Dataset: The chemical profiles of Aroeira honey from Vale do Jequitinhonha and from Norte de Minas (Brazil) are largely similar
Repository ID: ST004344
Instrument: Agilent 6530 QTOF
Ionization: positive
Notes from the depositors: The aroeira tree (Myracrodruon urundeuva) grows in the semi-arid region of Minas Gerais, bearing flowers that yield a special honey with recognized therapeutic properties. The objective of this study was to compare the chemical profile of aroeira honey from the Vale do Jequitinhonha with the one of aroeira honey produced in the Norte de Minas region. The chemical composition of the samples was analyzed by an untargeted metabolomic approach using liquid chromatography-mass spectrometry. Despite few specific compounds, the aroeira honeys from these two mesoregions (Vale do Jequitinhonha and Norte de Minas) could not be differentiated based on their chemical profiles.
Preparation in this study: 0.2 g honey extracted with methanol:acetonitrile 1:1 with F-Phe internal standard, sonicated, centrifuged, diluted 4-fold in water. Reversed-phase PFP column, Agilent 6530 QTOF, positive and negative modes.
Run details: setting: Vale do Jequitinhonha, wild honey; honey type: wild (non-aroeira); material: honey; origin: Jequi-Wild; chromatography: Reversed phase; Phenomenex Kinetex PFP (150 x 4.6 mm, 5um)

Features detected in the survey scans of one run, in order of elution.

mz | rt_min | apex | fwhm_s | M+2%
218.082 | 6.80 | 9.7e2 | 6 | -
230.175 | 6.80 | 9.6e2 | 6 | -
287.110 | 6.82 | 9.6e2 | 6 | -
138.964 | 6.83 | 1.7e3 | 16 | -
162.131 | 6.83 | 1.6e3 | 49 | -
273.184 | 6.85 | 1.3e3 | 6 | -
132.104 | 6.85 | 1.1e3 | 5 | -
353.124 | 6.85 | 1.0e3 | 7 | -
217.061 | 6.87 | 2.6e3 | 8 | -
180.979 | 6.87 | 1.8e3 | 5 | -
186.998 | 6.87 | 1.1e3 | 4 | -
315.160 | 6.88 | 1.7e3 | 9 | -
280.119 | 6.88 | 2.8e3 | 6 | -
231.083 | 6.88 | 1.4e3 | 12 | -
167.034 | 6.88 | 1.4e3 | 16 | -
110.025 | 6.88 | 1.4e3 | 8 | -
247.109 | 6.89 | 3.5e3 | 5 | -
266.141 | 6.89 | 1.9e3 | 5 | -
353.304 | 6.89 | 1.4e3 | 22 | -
134.097 | 6.89 | 1.4e3 | 10 | -
365.105 | 6.89 | 1.3e3 | 17 | -
265.025 | 6.89 | 1.2e3 | 8 | -
227.125 | 6.89 | 1.2e3 | 8 | -
207.033 | 6.89 | 9.9e2 | 5 | -
230.082 | 6.90 | 3.5e3 | 4 | -
511.191 | 6.90 | 1.2e3 | 4 | -
365.110 | 6.90 | 1.1e3 | 4 | -
411.118 | 6.90 | 1.1e3 | 2 | -
298.128 | 6.90 | 1.1e3 | 5 | -
144.082 | 6.90 | 1.0e3 | 5 | -
349.140 | 6.90 | 1.0e3 | 3 | -
113.024 | 6.90 | 9.9e2 | 5 | -
206.100 | 6.91 | 1.5e3 | 4 | -
119.086 | 6.91 | 1.1e3 | 9 | -
389.180 | 6.91 | 1.0e3 | 3 | -
110.069 | 6.92 | 1.8e3 | 14 | -
149.061 | 6.92 | 1.4e3 | 6 | -
331.099 | 6.92 | 1.3e3 | 10 | -
113.964 | 6.93 | 2.5e3 | 19 | -
333.104 | 6.93 | 1.1e3 | 5 | -
924.013 | 6.93 | 9.4e2 | 14 | -
244.942 | 6.93 | 2.5e3 | 105 | -
359.183 | 6.93 | 1.2e3 | 8 | -
245.105 | 6.94 | 3.0e3 | 4 | -
216.065 | 6.94 | 2.1e3 | 5 | -
312.077 | 6.94 | 1.4e3 | 8 | -
105.033 | 6.94 | 1.3e3 | 22 | -
297.240 | 6.95 | 2.0e3 | 26 | -
389.177 | 6.95 | 1.7e3 | 6 | -
122.053 | 6.95 | 1.0e3 | 4 | -
412.160 | 6.96 | 1.1e3 | 7 | -
313.176 | 6.96 | 9.9e2 | 5 | -
359.131 | 6.96 | 9.4e2 | 8 | -
398.142 | 6.97 | 1.4e3 | 12 | -
294.132 | 6.97 | 9.5e2 | 7 | -
155.034 | 6.99 | 9.8e2 | 6 | -
123.008 | 6.99 | 1.8e3 | 12 | -
146.080 | 6.99 | 1.6e3 | 3 | -
138.965 | 6.99 | 1.6e3 | 16 | -
146.061 | 6.99 | 1.3e3 | 3 | -
216.123 | 6.99 | 1.2e3 | 22 | -
117.059 | 6.99 | 1.0e3 | 2 | -
253.132 | 7.00 | 1.5e3 | 4 | -
122.056 | 7.00 | 1.0e3 | 6 | -
109.943 | 7.01 | 1.9e3 | 3 | -
132.102 | 7.01 | 1.5e3 | 18 | -
187.151 | 7.01 | 1.1e3 | 11 | -
352.141 | 7.03 | 1.7e3 | 8 | -
116.071 | 7.03 | 1.7e3 | 8 | -
245.077 | 7.03 | 1.2e3 | 5 | -
121.100 | 7.03 | 1.2e3 | 7 | -
109.102 | 7.03 | 1.1e3 | 8 | -
179.072 | 7.03 | 1.1e3 | 22 | -
141.961 | 7.03 | 9.7e2 | 5 | -
352.138 | 7.04 | 1.4e3 | 6 | -
296.113 | 7.04 | 9.8e2 | 11 | -
311.136 | 7.05 | 1.4e3 | 10 | -
150.113 | 7.05 | 1.4e3 | 14 | -
124.961 | 7.05 | 1.2e3 | 7 | -
126.949 | 7.05 | 1.1e3 | 17 | -
196.097 | 7.06 | 2.8e3 | 4 | -
287.110 | 7.06 | 2.3e3 | 4 | -
136.075 | 7.06 | 1.0e3 | 7 | -
317.114 | 7.07 | 2.6e3 | 4 | -
218.113 | 7.07 | 1.0e3 | 5 | -
257.093 | 7.08 | 2.1e3 | 4 | -
260.092 | 7.09 | 3.5e3 | 5 | -
223.105 | 7.09 | 1.5e3 | 6 | -
122.968 | 7.09 | 1.4e3 | 29 | -
141.064 | 7.10 | 9.9e2 | 3 | -
223.109 | 7.10 | 1.5e3 | 4 | -
328.140 | 7.11 | 3.6e3 | 5 | -
132.080 | 7.11 | 2.2e3 | 5 | -
149.058 | 7.11 | 1.7e3 | 9 | -
140.960 | 7.11 | 1.3e3 | 5 | -
303.143 | 7.12 | 1.1e3 | 3 | -
178.088 | 7.13 | 3.6e3 | 5 | -
111.045 | 7.13 | 1.7e3 | 23 | -
311.139 | 7.13 | 1.4e3 | 6 | -
124.040 | 7.13 | 1.1e3 | 20 | -
110.068 | 7.13 | 1.1e3 | 8 | -
154.978 | 7.13 | 1.0e3 | 10 | -
108.045 | 7.14 | 3.1e3 | 5 | -
382.149 | 7.14 | 1.9e3 | 47 | -
125.026 | 7.14 | 9.5e2 | 3 | -
204.066 | 7.15 | 2.5e3 | 5 | -
306.134 | 7.15 | 1.2e3 | 4 | -
137.060 | 7.15 | 1.1e3 | 3 | -
136.074 | 7.15 | 1.0e3 | 2 | -
231.082 | 7.15 | 1.1e3 | 10 | -
108.081 | 7.15 | 9.6e2 | 7 | -
234.150 | 7.16 | 1.7e3 | 13 | -
103.056 | 7.16 | 1.3e3 | 4 | -
331.128 | 7.17 | 1.6e3 | 4 | -
365.103 | 7.18 | 1.7e3 | 6 | -
310.093 | 7.18 | 1.3e3 | 5 | -
349.138 | 7.18 | 1.1e3 | 5 | -
159.068 | 7.20 | 1.4e3 | 4 | -
284.093 | 7.20 | 1.3e3 | 4 | -
161.061 | 7.21 | 2.1e3 | 15 | -
303.145 | 7.21 | 1.1e3 | 8 | -
167.034 | 7.22 | 1.3e3 | 17 | -
175.918 | 7.22 | 1.1e3 | 4 | -
102.945 | 7.22 | 1.1e3 | 24 | -
441.299 | 7.22 | 9.9e2 | 34 | -
325.275 | 7.22 | 9.6e2 | 9 | -
129.102 | 7.22 | 9.4e2 | 38 | -
123.117 | 7.23 | 1.6e3 | 20 | -
207.032 | 7.23 | 1.5e3 | 13 | -
187.152 | 7.23 | 9.9e2 | 12 | -
287.111 | 7.24 | 3.4e3 | 4 | -
315.157 | 7.24 | 1.7e3 | 29 | -
109.029 | 7.24 | 1.7e3 | 7 | -
448.178 | 7.24 | 9.5e2 | 6 | -
155.034 | 7.25 | 1.1e3 | 2 | -
325.030 | 7.26 | 1.4e3 | 6 | -
123.100 | 7.26 | 1.3e3 | 23 | -
316.996 | 7.26 | 1.2e3 | 11 | -
177.056 | 7.26 | 1.1e3 | 5 | -
149.061 | 7.26 | 2.1e3 | 5 | -
205.051 | 7.26 | 1.8e3 | 5 | -
251.056 | 7.26 | 1.6e3 | 5 | -
265.023 | 7.27 | 1.1e3 | 19 | -
333.105 | 7.28 | 1.9e3 | 15 | -
232.097 | 7.28 | 1.2e3 | 3 | -
180.089 | 7.29 | 2.6e3 | 4 | -
223.063 | 7.29 | 1.2e3 | 7 | -
261.043 | 7.29 | 1.1e3 | 6 | -
192.104 | 7.29 | 9.8e2 | 8 | -
180.975 | 7.29 | 9.7e2 | 17 | -
266.102 | 7.30 | 2.1e3 | 5 | -
108.045 | 7.30 | 1.6e3 | 4 | -
122.055 | 7.30 | 1.3e3 | 10 | -
309.123 | 7.30 | 1.2e3 | 4 | -
341.269 | 7.30 | 1.0e3 | 8 | -
200.091 | 7.31 | 2.9e3 | 5 | -
138.964 | 7.31 | 1.7e3 | 43 | -
141.003 | 7.31 | 1.6e3 | 21 | -
158.994 | 7.31 | 1.1e3 | 5 | -
353.121 | 7.31 | 2.3e3 | 7 | -
359.133 | 7.31 | 1.4e3 | 6 | -
140.959 | 7.31 | 1.4e3 | 17 | -
352.138 | 7.31 | 1.4e3 | 5 | -
365.107 | 7.31 | 1.4e3 | 22 | -
222.072 | 7.31 | 1.3e3 | 5 | -
227.126 | 7.32 | 2.9e3 | 10 | -
398.146 | 7.32 | 2.0e3 | 24 | -
208.134 | 7.32 | 2.0e3 | 4 | -
156.138 | 7.32 | 1.3e3 | 5 | -
114.066 | 7.32 | 1.0e3 | 18 | -
132.102 | 7.32 | 9.6e2 | 15 | -
222.077 | 7.33 | 1.3e3 | 6 | -
351.079 | 7.34 | 1.2e3 | 10 | -
185.078 | 7.34 | 1.2e3 | 5 | -
139.110 | 7.34 | 9.5e2 | 6 | -
101.040 | 7.35 | 3.6e3 | 4 | -
109.045 | 7.35 | 2.8e3 | 4 | -
111.059 | 7.35 | 2.8e3 | 4 | -
123.059 | 7.35 | 2.6e3 | 4 | -
412.160 | 7.35 | 2.0e3 | 11 | -
117.058 | 7.35 | 2.0e3 | 4 | -
389.179 | 7.35 | 1.7e3 | 8 | -
241.145 | 7.35 | 1.5e3 | 4 | -
222.025 | 7.35 | 1.1e3 | 5 | -
309.097 | 7.35 | 1.0e3 | 4 | -
135.080 | 7.36 | 1.7e3 | 5 | -
103.055 | 7.36 | 1.4e3 | 4 | -
137.063 | 7.36 | 1.3e3 | 7 | -
279.096 | 7.36 | 1.1e3 | 4 | -
223.133 | 7.37 | 3.1e3 | 4 | -
351.083 | 7.37 | 1.0e3 | 5 | -
467.203 | 7.38 | 1.3e3 | 4 | -
218.933 | 7.39 | 9.5e2 | 10 | -
111.092 | 7.41 | 1.1e3 | 11 | -
313.122 | 7.41 | 1.0e3 | 22 | -
134.941 | 7.41 | 1.0e3 | 6 | -
428.183 | 7.42 | 3.7e3 | 3 | -
128.144 | 7.42 | 3.5e3 | 24 | -
329.175 | 7.42 | 1.5e3 | 8 | -
335.126 | 7.42 | 1.8e3 | 4 | -
